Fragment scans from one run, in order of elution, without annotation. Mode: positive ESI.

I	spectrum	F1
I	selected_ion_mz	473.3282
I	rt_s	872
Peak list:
  89.059  999
  121.064  572
  133.085  636
  166.093  946
  200.949  422
  221.137  433
  233.189  465
  326.207  315
  408.752  550
  411.227  438
  459.283  582
  464.824  331
  467.287  454
  471.342  412

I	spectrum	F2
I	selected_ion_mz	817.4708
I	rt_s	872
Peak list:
  158.961  33
  235.957  39
  294.953  32
  410.862  43
  423.843  28
  475.891  26
  542.264  30
  608.973  31
  628.839  28
  714.438  35
  757.488  47
  814.547  43
  815.476  68
  817.478  999

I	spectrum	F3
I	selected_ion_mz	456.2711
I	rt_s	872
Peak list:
  89.063  49
  133.069  60
  147.082  54
  210.124  46
  232.128  76
  233.187  55
  282.175  81
  389.219  83
  390.219  55
  407.201  53
  445.282  55
  453.226  49
  454.230  54
  456.270  999

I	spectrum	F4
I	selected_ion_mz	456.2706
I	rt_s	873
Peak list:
  89.060  78
  90.070  45
  113.132  55
  144.079  56
  210.117  61
  211.123  46
  254.138  50
  389.201  50
  389.716  77
  407.206  69
  445.272  56
  445.779  47
  454.287  50
  456.271  999

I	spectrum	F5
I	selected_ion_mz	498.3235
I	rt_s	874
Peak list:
  89.060  242
  90.977  162
  133.088  108
  158.962  87
  210.117  85
  226.952  440
  277.211  96
  362.916  83
  433.240  160
  487.837  95
  489.307  147
  495.321  999
  496.321  254
  498.319  154

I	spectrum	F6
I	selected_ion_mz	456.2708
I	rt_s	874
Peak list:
  151.039  59
  210.116  93
  221.138  51
  233.193  68
  252.879  59
  260.166  52
  282.179  81
  290.125  55
  314.165  57
  389.216  98
  453.235  51
  453.794  68
  454.300  62
  456.271  999

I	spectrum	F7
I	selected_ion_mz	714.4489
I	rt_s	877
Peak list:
  89.053  28
  158.968  37
  226.951  26
  233.188  30
  243.124  33
  271.146  35
  311.293  25
  332.175  25
  375.206  42
  479.242  29
  710.500  29
  711.504  111
  712.500  39
  714.447  999

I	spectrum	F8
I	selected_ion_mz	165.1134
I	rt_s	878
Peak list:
  107.058  315
  108.071  18
  120.082  21
  120.103  15
  124.089  112
  125.080  55
  134.962  28
  148.054  23
  148.087  374
  149.070  19
  149.087  52
  165.115  999

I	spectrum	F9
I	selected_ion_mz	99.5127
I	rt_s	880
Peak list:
  74.939  57
  88.004  431
  89.005  169
  97.010  999
  98.007  421

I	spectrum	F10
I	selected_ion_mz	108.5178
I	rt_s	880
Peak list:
  88.005  159
  97.009  196
  98.013  999
  100.013  194
  106.016  221

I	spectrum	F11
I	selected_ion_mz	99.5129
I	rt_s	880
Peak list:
  74.935  18
  88.006  139
  88.087  26
  89.003  84
  92.947  33
  93.958  26
  97.010  999
  98.008  350

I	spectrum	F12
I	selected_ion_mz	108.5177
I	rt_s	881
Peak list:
  86.002  82
  88.005  87
  89.011  107
  96.011  194
  97.010  329
  98.014  999
  105.016  98
  106.015  383

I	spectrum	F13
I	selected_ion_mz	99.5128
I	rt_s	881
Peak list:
  78.100  22
  78.999  30
  79.996  17
  87.003  24
  88.004  406
  89.003  121
  89.127  19
  92.947  40
  96.016  32
  96.989  23
  97.010  999
  98.007  314

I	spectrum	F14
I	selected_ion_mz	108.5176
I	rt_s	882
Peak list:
  77.996  108
  85.015  66
  86.007  80
  87.005  999
  88.005  61
  88.023  71
  93.021  94
  95.010  57
  96.010  554
  97.012  219
  98.015  520
  100.010  80
  100.023  52
  106.015  134

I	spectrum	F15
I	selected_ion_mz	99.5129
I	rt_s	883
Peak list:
  74.976  34
  84.994  49
  87.005  319
  88.004  390
  89.001  66
  92.951  47
  96.009  312
  97.010  999
  98.008  595

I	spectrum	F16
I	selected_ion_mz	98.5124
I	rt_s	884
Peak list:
  86.009  136
  87.005  978
  88.005  119
  88.094  42
  89.950  21
  90.088  28
  90.944  38
  96.009  999
  97.009  512

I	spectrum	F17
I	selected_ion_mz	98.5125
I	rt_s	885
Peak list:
  78.000  53
  82.998  18
  85.023  21
  86.007  60
  87.004  999
  87.103  26
  88.004  85
  89.952  21
  90.936  12
  92.948  13
  95.012  14
  96.010  990
  97.010  234

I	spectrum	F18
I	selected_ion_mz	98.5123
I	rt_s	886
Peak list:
  77.999  64
  79.001  18
  86.010  17
  87.005  892
  87.032  23
  87.065  64
  87.114  18
  88.005  81
  89.882  15
  90.088  14
  90.947  54
  95.009  41
  96.009  999
  97.010  260

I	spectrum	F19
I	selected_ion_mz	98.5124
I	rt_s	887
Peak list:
  78.001  41
  78.999  14
  79.020  19
  86.965  14
  87.005  784
  88.002  23
  88.025  51
  90.946  39
  94.998  27
  95.013  55
  95.925  18
  96.009  999
  97.008  157

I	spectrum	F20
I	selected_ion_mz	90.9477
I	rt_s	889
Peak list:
  78.999  255
  79.020  333
  85.023  177
  87.004  503
  88.005  376
  88.024  999
  90.947  184

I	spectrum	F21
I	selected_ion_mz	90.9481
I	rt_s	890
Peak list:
  79.019  331
  85.023  196
  87.002  404
  87.971  163
  88.006  286
  88.023  999
  90.948  359

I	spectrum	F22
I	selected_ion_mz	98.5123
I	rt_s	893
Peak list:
  78.000  61
  79.018  13
  86.006  74
  87.005  908
  88.007  31
  90.946  40
  90.991  17
  95.015  22
  96.009  999
  97.010  76

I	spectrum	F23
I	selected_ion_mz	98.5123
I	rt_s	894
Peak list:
  77.999  32
  79.001  15
  86.007  97
  87.005  999
  88.005  23
  90.037  13
  90.946  22
  95.011  74
  96.010  981
  96.125  11
  97.009  80

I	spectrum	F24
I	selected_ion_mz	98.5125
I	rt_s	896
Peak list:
  77.001  11
  78.000  50
  86.007  65
  86.983  13
  87.005  999
  87.030  10
  87.042  13
  87.099  13
  88.007  33
  88.954  13
  90.946  21
  95.011  63
  96.010  899
  97.010  45

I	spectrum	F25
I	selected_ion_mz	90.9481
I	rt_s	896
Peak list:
  79.000  232
  79.019  258
  87.005  999
  88.003  377
  88.023  986
  89.001  212
  89.117  152
  90.948  675

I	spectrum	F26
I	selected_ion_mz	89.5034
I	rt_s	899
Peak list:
  86.008  103
  87.006  999

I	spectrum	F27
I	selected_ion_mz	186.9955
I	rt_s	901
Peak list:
  105.935  331
  118.942  432
  128.951  237
  131.976  155
  132.966  128
  135.946  313
  136.953  236
  141.959  252
  146.961  346
  153.956  321
  159.969  361
  163.941  580
  181.951  999
  182.956  161

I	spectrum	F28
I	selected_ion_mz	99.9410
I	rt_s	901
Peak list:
  87.005  999
  88.008  87
  90.946  152
  96.009  531
  97.002  105

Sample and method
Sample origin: Citrus sinensis
Instrument: maXis 4G
Material: leaf
Extract: ethanol (100%)
Title: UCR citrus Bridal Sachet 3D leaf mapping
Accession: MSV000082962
